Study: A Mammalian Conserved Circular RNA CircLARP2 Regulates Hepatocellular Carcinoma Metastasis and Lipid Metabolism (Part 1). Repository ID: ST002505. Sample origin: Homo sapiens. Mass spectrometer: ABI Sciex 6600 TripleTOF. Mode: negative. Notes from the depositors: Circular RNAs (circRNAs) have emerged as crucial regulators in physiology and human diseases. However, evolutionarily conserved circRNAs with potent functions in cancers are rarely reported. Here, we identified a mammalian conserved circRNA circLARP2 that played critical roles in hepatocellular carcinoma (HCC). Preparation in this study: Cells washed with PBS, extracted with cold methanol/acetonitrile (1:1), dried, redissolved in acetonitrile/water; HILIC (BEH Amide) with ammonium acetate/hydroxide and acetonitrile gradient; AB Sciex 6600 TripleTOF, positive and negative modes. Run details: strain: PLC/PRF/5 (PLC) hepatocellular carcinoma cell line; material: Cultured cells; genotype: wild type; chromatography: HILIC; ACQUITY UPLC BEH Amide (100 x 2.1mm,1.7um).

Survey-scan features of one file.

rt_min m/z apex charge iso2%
5.09 897.024 2.0e3 - -
5.10 537.014 3.3e3 - -
5.10 291.008 2.4e3 - -
5.10 865.025 1.9e3 - -
5.10 299.003 1.8e3 - -
5.10 772.978 1.7e3 - -
5.10 876.258 1.5e3 - -
5.11 1018.989 2.8e3 - -
5.11 619.015 2.1e3 - -
5.11 1128.033 1.8e3 - -
5.11 283.028 1.8e3 - -
5.11 1096.021 1.7e3 - -
5.11 613.051 1.1e3 - -
5.12 970.040 9.6e3 - -
5.12 1125.578 8.8e3 - -
5.12 210.999 6.1e3 - -
5.12 690.991 3.9e3 - -
5.12 1085.549 2.5e3 - -
5.12 675.089 2.1e3 - -
5.12 293.006 1.9e3 - -
5.12 1183.011 1.7e3 - -
5.12 1101.047 1.1e3 - -
5.12 476.058 1.1e3 - -
5.13 1052.057 9.2e3 1 -
5.13 1134.066 6.9e3 - -
5.13 402.997 4.7e3 - -
5.13 308.033 3.9e3 - -
5.13 555.048 3.8e3 - -
5.13 807.002 3.2e3 - -
5.13 783.025 2.0e3 - -
5.13 381.008 1.5e3 - -
5.13 965.047 1.4e3 - -
5.13 486.014 1.4e3 - -
5.13 1061.057 1.4e3 - -
5.13 719.351 1.2e3 - -
5.13 801.461 1.0e3 - -
5.14 140.584 9.4e3 - -
5.14 1194.085 6.3e3 - -
5.14 882.043 5.1e3 1 -
5.14 1046.055 4.7e3 - -
5.14 1113.075 4.3e3 - -
5.14 1077.558 3.5e3 2 -
5.14 1195.046 3.0e3 - -
5.14 622.056 3.0e3 - -
5.14 1159.563 2.8e3 2 -
5.14 1135.052 2.0e3 - -
5.14 468.559 1.9e3 - -
5.14 854.983 1.8e3 - -
5.14 1136.025 1.5e3 - -
5.14 376.051 1.5e3 - -
5.14 729.043 1.1e3 - -
5.14 877.288 1.1e3 - -
5.15 1036.567 3.1e3 - -
5.15 921.554 2.4e3 - -
5.15 913.552 2.1e3 - -
5.15 973.012 1.8e3 - -
5.15 318.055 1.7e3 - -
5.16 1167.575 2.8e3 - -
5.16 1044.537 2.4e3 - -
5.16 262.064 2.3e3 - -
5.16 801.050 1.9e3 - -
5.16 809.025 1.5e3 - -
5.16 472.883 1.3e3 - -
5.16 1101.010 1.2e3 - -
5.16 824.044 1.1e3 - -
5.16 1097.700 1.1e3 - -
5.16 811.056 1.0e3 - -
5.17 638.061 9.3e3 - -
5.17 392.051 7.3e3 - -
5.17 802.085 5.4e3 - -
5.17 1128.061 3.6e3 - -
5.17 987.012 3.3e3 - -
5.17 386.812 3.2e3 - -
5.17 966.081 3.0e3 - -
5.17 719.049 2.4e3 - -
5.17 639.072 1.9e3 - -
5.17 721.079 1.8e3 - -
5.17 550.298 1.7e3 - -
5.17 225.997 1.1e3 - -
5.18 838.045 7.7e3 1 -
5.18 222.326 7.3e3 - -
5.18 308.028 4.4e3 - -
5.18 63.852 2.6e3 - -
5.18 1048.070 2.5e3 - -
5.18 401.038 2.0e3 - -
5.18 855.003 2.0e3 - -
5.18 468.551 1.9e3 - -
5.18 637.228 1.9e3 - -
5.18 936.989 1.8e3 - -
5.18 713.776 1.7e3 - -
5.18 1168.053 1.7e3 - -
5.18 64.033 1.7e3 - -
5.18 1100.981 1.2e3 - -
5.18 1121.486 1.1e3 - -
5.18 1086.049 1.1e3 - -
5.19 884.062 4.0e3 - -
5.19 412.002 1.6e3 - -
5.20 838.037 7.6e3 2 -
5.20 1150.018 7.4e3 1 -
5.20 1137.035 7.2e3 1 -
5.20 964.063 5.0e3 1 -
5.20 905.028 3.2e3 - -
5.20 713.796 2.3e3 - -
5.20 921.537 1.9e3 - -
5.20 291.005 1.6e3 - -
5.20 568.015 1.5e3 - -
5.20 280.972 1.5e3 - -
5.20 455.015 1.5e3 - -
5.20 776.060 1.5e3 - -
5.20 979.013 1.5e3 - -
5.20 1071.059 1.5e3 - -
5.20 892.026 1.5e3 - -
5.20 1051.017 1.2e3 - -
5.20 1153.408 1.1e3 - -
5.20 883.029 1.1e3 - -
5.21 1068.017 9.0e3 1 -
5.21 973.034 7.4e3 - -
5.21 631.040 7.0e3 - -
5.21 822.011 6.4e3 - -
5.21 895.016 5.1e3 - -
5.21 794.541 3.7e3 - -
5.21 1179.744 3.5e3 - -
5.21 962.546 2.7e3 - -
5.21 958.011 2.5e3 - -
5.21 1179.032 2.1e3 - -
5.21 305.876 1.8e3 - -
5.21 772.085 1.6e3 - -
5.21 944.009 1.2e3 - -
5.21 627.026 1.1e3 - -
5.21 877.268 1.1e3 - -
5.21 79.585 1.1e3 - -
5.23 549.300 8.9e3 - -
5.23 1014.028 7.3e3 1 -
5.23 1055.024 6.0e3 1 -
5.23 932.021 5.5e3 1 -
5.23 962.563 5.3e3 - -
5.23 1096.031 5.1e3 2 -
5.23 850.026 4.9e3 - -
5.23 1003.548 3.4e3 - -
5.23 1152.373 3.3e3 3 -
5.23 1097.718 3.0e3 - -
5.23 373.006 2.8e3 - -
5.23 555.030 2.6e3 - -
5.23 63.950 1.7e3 - -
5.23 1056.041 1.6e3 - -
5.23 538.013 1.6e3 - -
5.23 362.987 1.4e3 - -
5.23 1047.055 1.3e3 - -
5.23 947.030 1.2e3 - -
5.23 1190.016 1.1e3 - -
5.23 483.047 1.1e3 - -
5.23 96.278 1.1e3 - -
5.23 784.018 1.1e3 - -
5.24 879.548 7.7e3 - -
5.24 891.024 4.4e3 - -
5.24 973.539 3.3e3 - -
5.24 676.087 2.5e3 - -
5.24 1152.733 2.4e3 - -
5.24 64.038 2.4e3 - -
5.24 612.054 2.0e3 - -
5.24 809.032 2.0e3 - -
5.24 891.544 2.0e3 - -
5.24 1039.765 2.0e3 - -
5.24 391.040 1.6e3 - -
5.24 709.022 1.2e3 - -
5.25 800.047 7.4e3 - -
5.25 1178.038 5.8e3 - -
5.25 1179.722 5.6e3 - -
5.25 1046.033 3.7e3 - -
5.25 430.062 3.4e3 - -
5.25 1014.530 3.4e3 - -
5.25 594.083 3.0e3 - -
5.25 537.024 2.9e3 - -
5.25 1180.399 2.9e3 - -
5.25 1178.544 2.9e3 - -
5.25 1141.024 2.5e3 - -
5.25 187.022 2.5e3 - -
5.25 758.083 2.2e3 - -
5.25 597.038 2.0e3 - -
5.25 850.523 1.9e3 - -
5.25 1125.718 1.9e3 - -
5.25 620.015 1.7e3 - -
5.25 390.638 1.6e3 - -
5.25 433.029 1.4e3 - -
5.25 473.039 1.1e3 - -
5.26 390.030 8.1e3 1 -
5.26 1055.036 6.9e3 2 -
5.26 676.077 3.8e3 - -
5.26 932.517 3.6e3 - -
5.26 1152.392 3.5e3 - -
5.26 403.002 2.5e3 - -
5.26 637.043 2.5e3 - -
5.26 308.365 1.9e3 - -
5.26 1097.740 1.9e3 3 -
5.26 266.064 1.9e3 - -
5.26 797.540 1.9e3 - -
5.26 390.651 1.9e3 - -
5.26 63.860 1.9e3 - -
5.26 348.065 1.9e3 - -
5.26 659.006 1.5e3 - -
5.26 79.590 1.5e3 - -
5.26 795.542 1.5e3 - -
5.26 515.034 1.4e3 - -
5.26 1015.008 1.1e3 - -
5.26 694.081 1.1e3 - -
5.26 569.003 1.1e3 - -
5.26 949.026 1.1e3 - -
5.26 631.048 6.4e3 - -
5.26 184.060 5.2e3 - -
5.26 876.260 2.9e3 - -
5.26 783.024 2.9e3 - -
5.26 1153.044 1.9e3 - -
5.26 606.063 1.6e3 - -
5.26 896.032 1.6e3 - -
5.26 891.517 1.5e3 - -
5.26 761.041 1.2e3 - -
5.26 79.408 1.1e3 - -
5.27 712.795 6.7e3 - -
5.27 448.063 2.9e3 - -
5.27 366.055 1.9e3 - -
5.27 922.075 1.9e3 - -
5.27 770.078 1.9e3 - -
5.27 719.026 1.9e3 - -
5.27 386.820 1.9e3 - -
5.27 690.983 1.9e3 - -
5.27 647.050 1.5e3 - -
5.27 1180.739 1.5e3 - -
5.27 225.997 1.5e3 - -
5.27 936.974 1.5e3 - -
5.27 679.037 1.2e3 - -
5.27 1040.979 1.2e3 - -
5.27 1051.540 1.2e3 - -
5.27 1070.393 1.2e3 - -
5.27 1097.026 1.2e3 - -
5.27 729.032 1.2e3 - -
5.28 1174.032 1.9e3 - -
5.28 141.584 1.5e3 - -
5.28 360.068 1.3e3 - -
5.29 794.538 3.5e3 - -
5.29 772.991 2.6e3 - -
5.29 1055.529 2.0e3 - -
5.29 1182.992 1.9e3 - -
5.29 783.012 1.9e3 - -
5.29 1096.500 1.9e3 - -
5.29 1172.935 1.9e3 - -
5.29 1113.024 1.5e3 - -
5.29 555.070 1.5e3 - -
5.29 814.995 1.5e3 - -
5.29 850.510 1.5e3 - -
5.29 472.871 1.5e3 - -
5.29 620.006 1.2e3 - -
5.29 719.340 1.1e3 - -
5.29 838.547 1.1e3 - -
5.29 1180.380 1.1e3 - -
5.30 813.013 5.8e3 - -
5.30 987.011 3.5e3 - -
5.30 1151.035 2.5e3 - -
5.30 348.060 1.8e3 - -
5.30 555.040 1.6e3 - -
5.30 374.011 1.4e3 - -
5.31 308.027 4.5e3 - -
5.31 701.021 2.7e3 - -
5.31 612.064 2.6e3 - -
5.31 608.987 2.4e3 - -
5.31 468.556 1.9e3 - -
5.31 1101.015 1.9e3 - -
5.31 608.966 1.9e3 - -
5.31 814.028 1.6e3 - -
5.31 545.013 1.5e3 - -
5.32 1133.041 2.6e3 - -
5.32 226.027 1.1e3 - -
5.32 1190.008 1.1e3 - -
5.32 1097.047 1.1e3 - -
5.32 1092.539 1.1e3 - -
5.33 263.015 8.3e3 - -
5.33 905.009 4.2e3 1 -
5.33 1014.019 3.6e3 - -
5.33 973.521 2.5e3 - -
5.33 262.072 2.2e3 - -
5.33 569.014 1.7e3 - -
5.33 694.083 1.5e3 - -
5.33 1122.967 1.4e3 - -
5.33 538.017 1.3e3 - -
5.33 801.065 1.2e3 - -
5.33 212.086 1.1e3 - -
5.33 809.001 1.1e3 - -
5.34 944.002 3.8e3 - -
5.34 977.017 3.1e3 - -
5.34 373.016 3.0e3 - -
5.34 448.055 2.8e3 - -
5.34 1018.971 1.4e3 - -
5.34 713.769 1.1e3 - -
5.34 858.060 1.1e3 - -
5.34 1178.514 1.1e3 - -
5.34 433.027 1.1e3 - -
5.34 1040.959 1.1e3 - -
5.34 347.015 1.1e3 - -
5.35 1014.547 2.5e3 - -
5.35 455.012 2.2e3 - -
5.35 1141.038 1.8e3 - -
5.35 483.012 1.8e3 - -
5.35 1055.515 1.6e3 - -
5.35 651.004 1.6e3 - -
5.35 776.089 1.4e3 - -
5.35 815.033 1.4e3 - -
5.35 791.038 1.3e3 - -
5.35 865.035 1.3e3 - -
5.35 632.036 1.2e3 - -
5.35 568.989 1.1e3 - -
5.35 540.102 1.1e3 - -
5.36 467.564 4.3e3 - -
5.36 217.034 3.4e3 - -
5.36 1137.529 3.0e3 - -
5.36 463.012 2.9e3 - -
5.36 709.030 2.3e3 - -
5.36 850.041 2.1e3 - -
5.36 173.060 2.0e3 - -
5.36 545.038 2.0e3 - -
5.36 526.093 1.7e3 - -
5.36 144.025 1.6e3 - -
5.36 1040.997 1.3e3 - -
5.36 964.016 1.3e3 - -
5.36 334.053 1.1e3 - -
5.36 1015.048 1.0e3 - -
5.36 978.987 1.0e3 - -
5.36 979.031 1.0e3 - -
5.36 1084.993 1.0e3 - -
5.36 608.080 1.0e3 - -
5.37 509.024 8.8e3 - -
5.37 658.004 6.5e3 - -
5.37 402.999 4.8e3 - -
5.37 619.019 3.3e3 - -
5.37 740.999 3.0e3 - -
5.37 537.014 2.7e3 - -
5.37 568.008 2.3e3 - -
5.37 932.523 1.9e3 - -
5.37 694.056 1.8e3 - -
5.37 958.970 1.5e3 - -
5.37 299.027 1.4e3 - -
5.37 690.086 1.4e3 - -
5.37 308.364 1.1e3 - -
5.38 591.022 5.4e3 - -
5.38 222.327 3.7e3 - -
5.38 346.013 3.1e3 - -
5.38 690.995 3.0e3 - -
5.38 526.983 2.8e3 - -
5.38 673.026 2.0e3 - -
5.38 823.997 1.8e3 - -
5.38 732.995 1.7e3 - -
5.38 1164.999 1.4e3 - -
5.38 897.013 1.3e3 - -
5.38 776.069 1.0e3 - -
5.38 876.975 1.0e3 - -
5.39 299.004 2.4e3 - -
5.39 627.017 2.3e3 - -
5.39 180.066 2.1e3 - -
5.39 1151.017 2.0e3 - -
5.39 1108.029 1.9e3 - -
5.39 1026.009 1.7e3 - -
5.39 381.011 1.7e3 - -
5.39 651.019 1.7e3 - -
5.39 854.983 1.5e3 - -
5.39 920.005 1.4e3 - -
5.39 1108.004 1.2e3 2 -
5.40 509.016 9.2e3 - -
5.40 1096.027 3.3e3 - -
5.40 862.001 2.3e3 - -
5.40 1100.982 2.0e3 - -
5.40 447.024 1.4e3 - -
5.41 1172.981 5.1e3 1 -
5.41 537.023 3.6e3 - -
5.41 658.998 2.4e3 - -
5.41 612.056 2.3e3 - -
5.41 444.084 2.1e3 - -
5.41 127.996 1.7e3 - -
5.41 510.029 1.6e3 - -
5.41 955.976 1.6e3 - -
5.41 919.983 1.5e3 - -
5.41 1166.003 1.3e3 - -
5.42 373.011 3.6e3 - -
5.42 823.007 3.2e3 - -
5.42 780.004 2.9e3 - -
5.42 942.972 2.5e3 - -
5.42 1082.988 2.3e3 - -
5.42 493.988 2.2e3 - -
5.42 264.014 1.9e3 - -
5.42 673.035 1.7e3 - -
5.42 944.026 1.6e3 - -
5.42 937.000 1.4e3 - -
5.42 697.988 1.3e3 - -
5.42 1052.988 1.3e3 - -
5.42 1106.942 1.1e3 - -
5.43 1008.970 6.2e3 1 -
5.43 905.002 3.6e3 - -
5.43 754.975 3.4e3 - -
5.43 1000.989 2.6e3 - -
5.43 997.003 2.2e3 - -
5.43 362.976 1.9e3 - -
5.43 187.024 1.5e3 - -
5.43 712.786 1.4e3 - -
